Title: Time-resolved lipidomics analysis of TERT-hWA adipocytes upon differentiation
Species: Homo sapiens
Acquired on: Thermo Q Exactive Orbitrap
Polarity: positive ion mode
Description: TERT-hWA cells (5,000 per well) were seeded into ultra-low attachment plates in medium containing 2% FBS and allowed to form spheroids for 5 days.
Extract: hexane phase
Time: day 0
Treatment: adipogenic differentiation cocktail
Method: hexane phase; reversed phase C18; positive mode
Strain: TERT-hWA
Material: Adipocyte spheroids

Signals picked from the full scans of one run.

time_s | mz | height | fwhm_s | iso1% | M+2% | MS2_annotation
161 | 343.2035 | 2.2e6 | 11 | 19 | - | C18H32O4P+
161 | 388.2615 | 1.7e6 | 11 | 23 | - |
161 | 320.3163 | 4.9e5 | 19 | 19 | - |
161 | 688.5215 | 3.5e5 | 16 | 41 | 11 |
161 | 354.3006 | 2.6e5 | 19 | 24 | - |
161 | 326.2693 | 2.5e5 | 19 | 19 | - | C19H36NO3+
161 | 331.2246 | 2.4e5 | 19 | 21 | - |
164 | 284.3315 | 2.6e5 | 24 | 19 | - |
167 | 644.4954 | 5.1e5 | 13 | 38 | - |
167 | 452.3587 | 2.4e5 | 11 | 24 | - |
170 | 600.4691 | 6.3e5 | 16 | 34 | 7 | Polidocanol, C30H62O10 [M+NH4]+
175 | 408.2305 | 1.0e6 | 13 | 23 | - |
175 | 556.4429 | 8.3e5 | 13 | 29 | 6 |
175 | 251.0471 | 4.5e5 | 13 | 11 | - |
175 | 408.3326 | 2.7e5 | 11 | 21 | - |
175 | 363.1723 | 2.5e5 | 13 | 24 | - |
177 | 512.4168 | 9.5e5 | 16 | 28 | 5 | C26H58NO8+
177 | 388.2707 | 2.4e5 | 11 | - | - |
183 | 468.3905 | 9.8e5 | 16 | 27 | 5 | C24H54NO7+
185 | 364.3061 | 2.7e5 | 13 | 18 | - |
188 | 424.3640 | 1.0e6 | 16 | 23 | - |
188 | 407.2700 | 9.9e5 | 11 | 28 | - |
188 | 379.2386 | 5.0e5 | 11 | 26 | - |
188 | 508.1896 | 2.5e5 | 24 | 42 | 25 |
191 | 530.3488 | 3.0e5 | 13 | 35 | - |
193 | 380.3375 | 1.0e6 | 16 | 22 | - |
193 | 560.4167 | 2.6e5 | 11 | 31 | - |
196 | 329.2454 | 3.2e5 | 13 | 23 | - |
201 | 376.2699 | 1.6e6 | 13 | 20 | - | C19H38NO6+
201 | 404.3014 | 1.5e6 | 13 | 24 | - |
201 | 336.3111 | 1.2e6 | 16 | 20 | - |
201 | 381.2253 | 8.0e5 | 11 | 21 | - |
201 | 334.3319 | 5.5e5 | 56 | 20 | - |
201 | 364.3426 | 5.5e5 | 19 | 22 | - |
201 | 319.2847 | 4.5e5 | 13 | 17 | - |
201 | 516.3904 | 3.7e5 | 11 | 32 | - |
201 | 397.1994 | 3.0e5 | 11 | - | - |
207 | 275.2586 | 8.6e5 | 16 | 19 | - |
207 | 320.3164 | 7.7e5 | 16 | 22 | - |
207 | 292.2851 | 7.6e5 | 16 | 17 | - |
207 | 297.2407 | 3.4e5 | 16 | 14 | - |
209 | 306.3007 | 4.8e5 | 58 | 19 | - |
209 | 289.2741 | 3.9e5 | 61 | - | - | C17H37O3+
212 | 315.2323 | 5.0e6 | 11 | 22 | 2 |
212 | 420.3328 | 7.4e5 | 11 | 24 | - |
212 | 472.3642 | 4.0e5 | 13 | 29 | - |
212 | 448.3642 | 2.8e5 | 11 | - | - |
215 | 492.3330 | 2.9e5 | 11 | 30 | - |
215 | 429.2632 | 2.5e5 | 16 | 28 | - |
220 | 360.3112 | 1.0e6 | 11 | 20 | - |
220 | 315.2531 | 7.1e5 | 11 | 18 | - | Dibutyl sebacate, C18H34O4 [M+H]+
220 | 332.2799 | 4.2e5 | 11 | - | - |
220 | 337.2354 | 3.7e5 | 11 | - | - |
223 | 380.2800 | 6.6e5 | 11 | 24 | - |
223 | 335.2220 | 5.5e5 | 11 | 21 | - |
223 | 428.3379 | 4.0e5 | 11 | 27 | - |
223 | 357.2040 | 2.6e5 | 11 | - | - |
236 | 672.5262 | 3.3e5 | 11 | 33 | - |
239 | 404.3013 | 1.6e8 | 11 | 24 | 3 | C21H42NO6+
239 | 432.3325 | 9.3e7 | 13 | 26 | 4 |
239 | 409.2563 | 4.6e7 | 13 | 22 | 3 |
239 | 271.1906 | 1.4e7 | 11 | 18 | - | C15H27O4+
239 | 425.2305 | 9.1e6 | 13 | 22 | 6 |
239 | 795.5236 | 3.4e6 | 8 | 48 | - | C42H76NaO12+
239 | 418.3167 | 1.6e6 | 11 | 25 | - |
239 | 477.2435 | 5.8e5 | 8 | - | - |
239 | 460.3634 | 5.4e5 | 11 | 36 | - |
239 | 350.3269 | 5.1e5 | 109 | 22 | - | C19H44NO4+
239 | 446.3477 | 4.7e5 | 8 | 26 | - |
239 | 488.3955 | 3.6e5 | 8 | - | - |
239 | 474.3789 | 2.9e5 | 11 | - | - |
239 | 474.3431 | 2.5e5 | 11 | - | - |
241 | 315.2533 | 5.3e5 | 11 | - | - |
241 | 628.5004 | 3.3e5 | 16 | 32 | - | C32H70NO10+
241 | 337.2355 | 2.7e5 | 11 | - | - |
241 | 450.2826 | 2.5e5 | 11 | - | - | C23H41NNaO6+
241 | 270.2795 | 2.4e5 | 16 | - | - | C17H36NO+
247 | 374.2694 | 2.9e6 | 11 | 25 | - | C23H36NO3+
247 | 402.3011 | 1.9e6 | 11 | 30 | - |
247 | 584.4741 | 4.6e5 | 16 | 31 | - |
247 | 357.2429 | 2.7e5 | 16 | - | - |
252 | 540.4478 | 5.6e5 | 16 | 27 | - |
255 | 367.2272 | 1.1e7 | 19 | 27 | 3 | C24H31O3+
255 | 412.2851 | 9.4e6 | 11 | 29 | 4 | C26H38NO3+
255 | 389.2092 | 2.1e6 | 11 | 28 | 4 |
255 | 384.2538 | 2.0e6 | 11 | 28 | - | C24H34NO3+
255 | 430.2358 | 5.4e5 | 11 | 31 | - |
255 | 405.1832 | 3.3e5 | 11 | - | - |
255 | 582.2081 | 2.5e5 | 22 | 50 | 31 |
257 | 496.4215 | 6.4e5 | 16 | 26 | - | C26H58NO7+
257 | 554.1769 | 5.4e5 | 22 | 52 | 30 |
263 | 452.3952 | 6.9e5 | 19 | 26 | - |
263 | 341.2478 | 3.9e5 | 11 | - | - |
263 | 358.3319 | 2.9e5 | 19 | 22 | - |
265 | 401.3056 | 3.0e5 | 8 | - | - |
271 | 408.3690 | 6.8e5 | 19 | 23 | - |
274 | 355.2272 | 4.5e5 | 11 | - | - |
274 | 504.3246 | 3.4e5 | 8 | - | - |
274 | 459.2665 | 2.3e5 | 8 | - | - |
276 | 425.3057 | 4.7e5 | 19 | 26 | - |
276 | 470.3640 | 2.3e5 | 11 | - | - |
279 | 364.3425 | 7.1e5 | 16 | 19 | - |
284 | 431.3851 | 1.5e6 | 13 | 25 | - |
284 | 408.3097 | 1.0e6 | 13 | 24 | - |
287 | 303.2897 | 3.8e5 | 24 | 18 | - | C18H39O3+
287 | 348.3476 | 3.3e5 | 24 | 24 | - |
289 | 374.2221 | 5.1e5 | 13 | 25 | - |
289 | 320.3163 | 4.6e5 | 19 | - | - |
289 | 352.2405 | 3.6e5 | 11 | - | - |
289 | 393.2901 | 2.9e5 | 34 | - | - |
292 | 353.2481 | 6.2e5 | 13 | 25 | - |
292 | 390.1962 | 2.9e5 | 13 | - | - |
295 | 472.3793 | 3.9e5 | 16 | 37 | - |
300 | 902.3956 | 8.8e5 | 11 | 57 | - |
300 | 930.4268 | 5.0e5 | 11 | 60 | - |
300 | 885.3682 | 3.1e5 | 11 | - | - |
300 | 363.2530 | 2.5e5 | 40 | 23 | - |
305 | 431.3850 | 1.9e6 | 13 | 26 | - |
305 | 408.3094 | 1.1e6 | 13 | 22 | - |
305 | 425.3058 | 3.0e5 | 13 | - | - |
305 | 424.2828 | 2.5e5 | 13 | - | - |
311 | 377.2692 | 2.5e5 | 13 | - | - | C23H37O4+
313 | 411.2900 | 5.9e5 | 11 | - | - |
313 | 421.2742 | 5.1e5 | 8 | 30 | - |
313 | 451.2824 | 4.0e5 | 11 | - | - |
316 | 317.3054 | 6.8e5 | 13 | 18 | - | C19H41O3+
316 | 362.3632 | 3.9e5 | 21 | 23 | - |
319 | 448.3215 | 1.1e6 | 11 | 34 | - |
319 | 628.1956 | 7.6e5 | 16 | 52 | 38 |
319 | 527.3741 | 5.7e5 | 8 | - | - |
319 | 572.4321 | 4.7e5 | 8 | - | - |
327 | 284.2951 | 2.7e6 | 11 | 20 | - |
327 | 634.4475 | 2.3e6 | 8 | 44 | - |
327 | 571.3790 | 1.3e6 | 8 | 43 | - |
327 | 606.4163 | 8.2e5 | 8 | 45 | - |
327 | 611.3715 | 7.4e5 | 8 | 47 | - |
327 | 399.2899 | 6.8e5 | 11 | - | - |
327 | 444.3478 | 5.3e5 | 11 | - | - |
327 | 627.3456 | 3.2e5 | 8 | - | - |
332 | 394.3024 | 2.6e5 | 37 | - | - |
332 | 489.3006 | 2.6e5 | 8 | - | - |
335 | 392.3737 | 2.5e5 | 24 | - | - |
337 | 413.2667 | 3.6e7 | 13 | 27 | 4 |
337 | 803.5439 | 7.9e6 | 11 | 54 | 16 |
337 | 454.2933 | 1.4e6 | 13 | 31 | - |
337 | 798.5888 | 6.3e5 | 11 | - | - |
337 | 819.5170 | 5.6e5 | 8 | 51 | - |
337 | 436.3675 | 2.5e5 | 11 | - | - |
337 | 391.2508 | 2.5e5 | 13 | - | - |
340 | 391.2847 | 9.8e7 | 13 | 26 | - |
340 | 436.3426 | 6.9e7 | 13 | 29 | 4 |
340 | 429.2408 | 6.7e6 | 13 | 27 | 5 |
340 | 492.4053 | 1.8e6 | 13 | 31 | 6 |
340 | 422.3269 | 1.5e6 | 13 | 26 | - | C25H44NO4+
340 | 478.3898 | 1.1e6 | 13 | 26 | - |
340 | 450.3582 | 6.1e5 | 16 | 26 | - |
340 | 261.1487 | 2.8e5 | 11 | - | - |
340 | 413.2380 | 2.5e5 | 13 | - | - |
343 | 300.8957 | 2.5e5 | 797 | - | - |
345 | 545.3400 | 4.6e5 | 48 | - | - |
345 | 562.3666 | 2.9e5 | 56 | 42 | - |
348 | 371.3160 | 4.1e7 | 11 | 24 | 3 | Di(2-ethylhexyl) adipate, C22H42O4 [M+H]+
348 | 416.3738 | 3.7e7 | 11 | 27 | 4 |
348 | 393.2978 | 2.5e7 | 14 | 24 | 3 |
348 | 388.3427 | 1.9e7 | 11 | 24 | 3 | C22H46NO4+
348 | 409.2721 | 2.8e6 | 14 | 26 | - |
348 | 783.5752 | 2.3e6 | 11 | 50 | 12 |
348 | 763.6065 | 2.0e6 | 8 | - | - | C44H84NaO8+
348 | 259.1907 | 9.2e5 | 14 | 17 | - |
348 | 402.3581 | 8.5e5 | 14 | 28 | - |
348 | 472.4366 | 5.6e5 | 14 | 32 | - |
348 | 444.4050 | 4.6e5 | 11 | - | - |
348 | 458.4208 | 3.3e5 | 14 | - | - |
348 | 430.3897 | 2.9e5 | 14 | - | - |
351 | 425.3055 | 9.4e5 | 14 | 31 | - |
354 | 442.3318 | 1.0e6 | 11 | 32 | - |
354 | 470.3636 | 9.5e5 | 11 | 34 | - |
356 | 590.3979 | 5.1e5 | 54 | - | - |
362 | 368.2353 | 7.1e5 | 11 | 26 | - |
362 | 538.1457 | 3.0e5 | 24 | 43 | 34 |
364 | 504.3609 | 3.5e6 | 54 | 32 | 6 |
364 | 476.3296 | 2.4e6 | 54 | 30 | 5 |
364 | 459.3029 | 8.1e5 | 54 | 30 | - |
364 | 481.2850 | 7.7e5 | 46 | 31 | 6 |
364 | 478.1787 | 2.8e5 | 48 | 37 | 25 |
367 | 338.3421 | 4.6e5 | 11 | 24 | - |
373 | 702.2146 | 7.3e5 | 16 | 58 | 46 |
375 | 983.5661 | 2.5e5 | 19 | 54 | 27 |
378 | 312.3265 | 6.6e5 | 13 | 22 | - |
378 | 368.4256 | 5.2e5 | 37 | 27 | - |
383 | 419.3163 | 3.1e6 | 40 | 28 | 5 |
383 | 464.3744 | 2.9e6 | 43 | 32 | 5 |
383 | 441.2983 | 2.5e6 | 40 | 29 | 4 |
386 | 457.2723 | 5.6e5 | 43 | 29 | - |
396 | 548.3874 | 5.5e6 | 11 | 35 | 7 |
396 | 503.3293 | 4.1e6 | 11 | 31 | 6 |
396 | 442.3322 | 3.1e6 | 13 | 33 | 5 |
396 | 520.3560 | 2.6e6 | 11 | 34 | - |
396 | 470.3638 | 2.2e6 | 13 | 32 | - |
396 | 425.3057 | 1.8e6 | 13 | 31 | - |
396 | 525.3114 | 8.7e5 | 8 | 32 | - |
396 | 604.4500 | 5.9e5 | 8 | 39 | - |
396 | 450.3375 | 4.4e5 | 11 | 33 | - |
396 | 590.4339 | 2.5e5 | 8 | - | - |
396 | 541.2853 | 2.4e5 | 8 | - | - |
399 | 604.4007 | 6.4e5 | 11 | 43 | - |
399 | 472.3194 | 2.9e5 | 11 | 38 | - |
399 | 632.4319 | 2.9e5 | 11 | - | - |
402 | 634.4479 | 6.0e5 | 11 | 44 | - |
402 | 381.2794 | 3.6e5 | 11 | - | - |
407 | 312.3265 | 1.2e6 | 13 | 20 | - |
415 | 338.3421 | 1.4e6 | 13 | 23 | - |
418 | 478.3901 | 1.9e6 | 35 | 32 | 5 |
418 | 433.3321 | 1.8e6 | 32 | 31 | - |
418 | 455.3140 | 1.8e6 | 29 | 29 | 5 |
418 | 471.2881 | 3.7e5 | 32 | 32 | - |
420 | 573.3950 | 6.7e5 | 13 | 43 | - |
420 | 618.4528 | 5.2e5 | 13 | 43 | - |
423 | 914.4322 | 2.5e5 | 8 | - | - |
426 | 552.1978 | 9.9e5 | 29 | 49 | 32 |
428 | 612.1645 | 4.4e5 | 16 | 57 | 41 |
431 | 776.2335 | 5.2e5 | 13 | 71 | 62 |
434 | 647.4233 | 7.0e5 | 11 | 48 | 11 |
434 | 710.4918 | 5.0e5 | 11 | 47 | - |
436 | 367.2272 | 3.3e5 | 11 | - | - | C24H31O3+
439 | 432.3268 | 2.5e5 | 13 | - | - |
444 | 859.6068 | 3.1e5 | 24 | 54 | 15 |
447 | 492.4054 | 1.6e7 | 42 | 33 | - | C30H54NO4+
447 | 915.6695 | 1.5e6 | 21 | 62 | 20 |
447 | 534.3953 | 5.8e5 | 11 | 40 | - |
447 | 510.3562 | 2.8e5 | 24 | 38 | - |
450 | 447.3476 | 1.9e7 | 40 | 31 | 5 |
450 | 469.3296 | 1.4e7 | 40 | 32 | 5 |
450 | 485.3036 | 2.9e6 | 42 | 30 | 7 |
450 | 366.3734 | 2.4e5 | 11 | - | - |
455 | 616.4369 | 1.2e6 | 11 | 46 | 12 |
455 | 571.3790 | 6.7e5 | 11 | 39 | - |
455 | 515.3165 | 5.9e5 | 11 | 36 | - |
455 | 525.3007 | 5.8e5 | 13 | 43 | - |
455 | 593.3610 | 4.5e5 | 11 | 43 | - |
457 | 421.3105 | 2.8e5 | 13 | - | - |
465 | 494.4118 | 9.6e5 | 42 | 11 | - |
465 | 470.4212 | 8.5e5 | 34 | 33 | - |
465 | 548.4682 | 5.3e5 | 40 | 38 | - |
465 | 520.4369 | 3.6e5 | 40 | - | - |
465 | 534.4525 | 3.1e5 | 42 | 41 | - |
468 | 425.3633 | 1.2e6 | 34 | 28 | 4 | DINCH, C26H48O4 [M+H]+
471 | 426.3136 | 2.6e5 | 11 | - | - |
473 | 461.3633 | 2.4e6 | 34 | 31 | 5 |
473 | 483.3454 | 2.1e6 | 34 | 32 | 5 |
473 | 506.4213 | 1.9e6 | 34 | 34 | 7 | C31H56NO4+
473 | 499.3193 | 4.8e5 | 34 | 32 | - |
481 | 432.3007 | 4.0e5 | 13 | 34 | 29 |
484 | 513.3011 | 4.4e5 | 13 | 34 | - |
492 | 850.2527 | 3.6e5 | 13 | 85 | 65 |
492 | 521.3824 | 2.8e5 | 21 | 34 | - | C29H54O6 [M+Na]+
495 | 516.4271 | 3.5e5 | 21 | 35 | - | C29H54O6 [M+NH4]+
495 | 694.4609 | 2.8e5 | 11 | 51 | - |
497 | 686.1835 | 3.7e5 | 13 | 62 | 47 |
500 | 626.2167 | 1.3e6 | 19 | 58 | 39 |
511 | 553.3909 | 1.5e6 | 13 | 34 | - |
511 | 531.4090 | 1.0e6 | 13 | 31 | - |
511 | 576.4668 | 5.1e5 | 13 | 37 | - |
511 | 547.3795 | 4.7e5 | 13 | 40 | - |
511 | 569.3636 | 3.2e5 | 11 | 38 | - |
511 | 592.4373 | 2.5e5 | 11 | 47 | - |
511 | 513.3013 | 2.5e5 | 16 | 36 | - |
527 | 608.4687 | 2.4e5 | 13 | 45 | - |
530 | 1194.8209 | 2.4e5 | 11 | 90 | - |
551 | 924.2720 | 2.8e5 | 13 | 72 | 70 |
557 | 652.4504 | 2.7e5 | 11 | 45 | - |
562 | 586.4246 | 4.1e5 | 11 | 46 | - |
562 | 614.4578 | 2.8e5 | 11 | 43 | - |
567 | 571.3791 | 4.2e6 | 13 | 45 | 10 |
567 | 616.4370 | 3.9e6 | 13 | 43 | 10 |
567 | 588.4059 | 1.3e6 | 13 | 40 | - |
567 | 593.3611 | 9.0e5 | 13 | 38 | 8 |
567 | 609.3351 | 7.7e5 | 13 | 43 | - |
567 | 760.2019 | 2.5e5 | 13 | 68 | 53 |
570 | 547.4004 | 4.1e6 | 11 | 38 | 8 |
570 | 569.3822 | 2.8e6 | 11 | 35 | - |
570 | 592.4582 | 1.6e6 | 11 | 38 | - |
570 | 585.3562 | 6.9e5 | 11 | 34 | - |
570 | 738.5233 | 3.3e5 | 11 | 54 | - |
570 | 647.4234 | 2.8e5 | 11 | 49 | - |
570 | 610.4089 | 2.6e5 | 11 | - | - |
570 | 544.4583 | 2.5e5 | 16 | 33 | - | C31H58O6 [M+NH4]+
573 | 700.2353 | 7.6e5 | 14 | - | - |
573 | 701.2359 | 5.5e5 | 14 | 69 | 30 |
581 | 536.1665 | 2.0e6 | 16 | 48 | 29 |
610 | 514.3086 | 2.2e6 | 14 | 34 | 7 |
610 | 1070.6524 | 6.2e5 | 11 | 68 | 27 |
610 | 513.3009 | 4.9e5 | 8 | - | - |
610 | 1047.5763 | 4.7e5 | 14 | 83 | - |
610 | 1042.6210 | 4.1e5 | 8 | 69 | - |
610 | 1063.5505 | 3.4e5 | 14 | 75 | - |
610 | 558.3587 | 3.1e5 | 11 | - | - |
619 | 301.1415 | 7.5e5 | 297 | - | - |
619 | 335.1257 | 4.6e5 | 294 | - | - |
619 | 808.5522 | 3.2e5 | 19 | 60 | 23 |
624 | 571.3791 | 2.0e6 | 13 | 42 | 9 |
624 | 616.4372 | 7.7e5 | 13 | 44 | - |
624 | 588.4058 | 6.0e5 | 13 | 39 | - |
624 | 509.5051 | 5.9e5 | 19 | 35 | - | C32H65N2O2+
624 | 553.4239 | 2.9e5 | 37 | 40 | - |
629 | 658.5205 | 2.1e6 | 13 | 48 | 12 |
629 | 630.4891 | 1.1e6 | 13 | 42 | - |
629 | 376.3960 | 7.5e5 | 16 | 31 | - |
629 | 393.3156 | 7.0e5 | 13 | 34 | - |
629 | 531.4419 | 5.0e5 | 24 | 35 | 10 |
629 | 383.2047 | 3.5e5 | 219 | - | - |
632 | 369.3521 | 3.8e5 | 13 | 25 | - |
632 | 546.4870 | 2.8e5 | 11 | - | - |
632 | 524.5049 | 2.7e5 | 11 | - | - |
632 | 490.4266 | 2.3e5 | 13 | 41 | - |
634 | 513.3715 | 1.3e6 | 13 | 33 | 5 |
634 | 492.4422 | 6.1e5 | 11 | 36 | - | C31H58NO3+
634 | 497.3975 | 5.8e5 | 11 | 37 | - |
637 | 717.4520 | 2.8e5 | 13 | 54 | - |
642 | 608.5258 | 3.6e5 | 8 | - | - |
645 | 563.4671 | 8.8e5 | 11 | 37 | - | C35H63O5+
645 | 580.4940 | 2.7e5 | 13 | - | - |
648 | 694.4960 | 2.3e6 | 19 | 50 | 14 |
648 | 726.4621 | 2.1e6 | 19 | 45 | 17 |
648 | 607.3911 | 3.9e5 | 13 | - | - |
648 | 745.4915 | 3.8e5 | 19 | 49 | - |
648 | 821.4109 | 3.2e5 | 13 | 33 | - |
651 | 663.4544 | 1.6e8 | 16 | 46 | 11 | Tris(2,4-di-tert-butylphenyl)phosphate, C42H63O4P [M+H]+
651 | 680.4805 | 1.4e8 | 16 | 46 | 12 |
651 | 708.5116 | 5.9e7 | 19 | 49 | 13 |
651 | 685.4355 | 2.5e7 | 21 | 46 | 12 |
651 | 764.5742 | 1.5e7 | 16 | 55 | 15 |
651 | 723.5105 | 7.1e6 | 13 | 49 | 15 |
651 | 750.5583 | 5.5e6 | 16 | 55 | 17 |
651 | 736.5427 | 3.2e6 | 19 | 50 | 14 |
651 | 778.5910 | 1.1e6 | 16 | 57 | 13 |
651 | 753.4238 | 9.0e5 | 11 | 48 | 11 |
651 | 722.5283 | 8.3e5 | 19 | - | - |
651 | 784.5268 | 6.9e5 | 16 | 38 | - |
651 | 796.5637 | 4.6e5 | 19 | 58 | 20 |
651 | 792.6062 | 3.7e5 | 19 | 62 | - |
651 | 721.5082 | 3.5e5 | 19 | - | - |
651 | 796.5273 | 2.9e5 | 19 | 57 | - |
656 | 610.1848 | 7.0e6 | 16 | 56 | 40 |
656 | 701.4097 | 4.2e6 | 24 | 47 | 13 |
656 | 1075.7131 | 2.6e5 | 27 | 73 | 35 |
667 | 629.4571 | 7.2e5 | 14 | 46 | - |
675 | 731.4677 | 3.2e5 | 14 | 56 | - |
677 | 560.5024 | 2.2e6 | 13 | 40 | 7 |
677 | 538.5206 | 1.9e6 | 13 | 36 | 8 | Cer 34:1;O2, C34H67NO3 [M+H]+
677 | 537.3960 | 9.9e5 | 16 | 33 | - |
677 | 532.4406 | 5.4e5 | 16 | 30 | - |
677 | 520.5097 | 3.0e5 | 13 | 44 | - | Cer 34:1;O2, C34H67NO3 [M+H-H2O]+
686 | 372.0665 | 2.6e5 | 495 | - | - |
694 | 520.4738 | 3.0e5 | 13 | 39 | - | Cer 33:3;O2, C33H61NO3 [M+H]+
707 | 715.4731 | 3.9e5 | 16 | 60 | - |
707 | 634.5415 | 2.7e5 | 13 | 43 | - |
712 | 540.5337 | 2.6e5 | 13 | 44 | - |
715 | 537.5362 | 1.2e7 | 16 | 37 | 7 |
715 | 559.5180 | 6.7e6 | 19 | 38 | 7 |
715 | 582.5939 | 4.5e6 | 16 | 40 | 8 |
715 | 638.6565 | 6.1e5 | 19 | 46 | 12 |
715 | 575.4919 | 5.3e5 | 19 | 41 | - |
715 | 562.5168 | 2.5e5 | 13 | 45 | - |
715 | 624.6411 | 2.4e5 | 16 | 44 | - |
720 | 684.2036 | 1.1e7 | 13 | 65 | 50 |
723 | 632.5045 | 3.1e6 | 13 | 46 | 10 |
723 | 660.5357 | 1.6e6 | 13 | 46 | 12 |
723 | 653.4338 | 1.4e6 | 13 | 45 | 12 |
723 | 637.4597 | 7.3e5 | 16 | 48 | 11 |
723 | 574.5179 | 2.7e5 | 16 | 29 | - |
731 | 722.5152 | 3.2e6 | 13 | 53 | 15 |
731 | 727.4703 | 2.2e6 | 13 | 53 | 15 |
731 | 750.5462 | 1.3e6 | 11 | 59 | 15 |
731 | 705.4884 | 6.8e5 | 13 | 53 | 14 |
731 | 743.4443 | 6.7e5 | 13 | 54 | 19 |
736 | 679.4318 | 5.8e5 | 16 | 52 | - |
736 | 724.4896 | 4.3e5 | 13 | 53 | - |
739 | 744.1708 | 4.2e5 | 19 | 71 | 51 |
752 | 548.5050 | 7.2e5 | 16 | - | - |
752 | 569.4342 | 5.6e5 | 16 | 36 | - |
752 | 671.4870 | 5.2e5 | 13 | 39 | - |
752 | 666.5316 | 5.2e5 | 13 | 43 | - |
752 | 694.5627 | 2.4e5 | 13 | 42 | - |
755 | 624.2373 | 4.0e6 | 16 | 58 | 41 |
755 | 576.5360 | 3.5e5 | 16 | 41 | - |
768 | 610.5406 | 7.7e6 | 13 | 39 | 8 |
768 | 605.5854 | 4.9e6 | 13 | 40 | 8 |
768 | 436.3428 | 1.7e6 | 369 | 29 | - |
768 | 626.5144 | 1.5e6 | 13 | 39 | 9 |
768 | 633.6164 | 6.5e5 | 13 | 43 | - |
768 | 609.5344 | 4.8e5 | 16 | - | - |
768 | 570.5473 | 4.6e5 | 13 | 44 | - |
768 | 604.5792 | 3.1e5 | 13 | - | - |
771 | 717.5648 | 4.8e5 | 16 | 46 | 12 |
771 | 712.6095 | 3.6e5 | 19 | 48 | - |
771 | 588.5328 | 2.8e5 | 16 | 41 | - |
774 | 324.2173 | 7.4e5 | 129 | - | - |
774 | 358.2016 | 6.3e5 | 490 | - | - |
779 | 586.5203 | 5.5e5 | 19 | 43 | - |
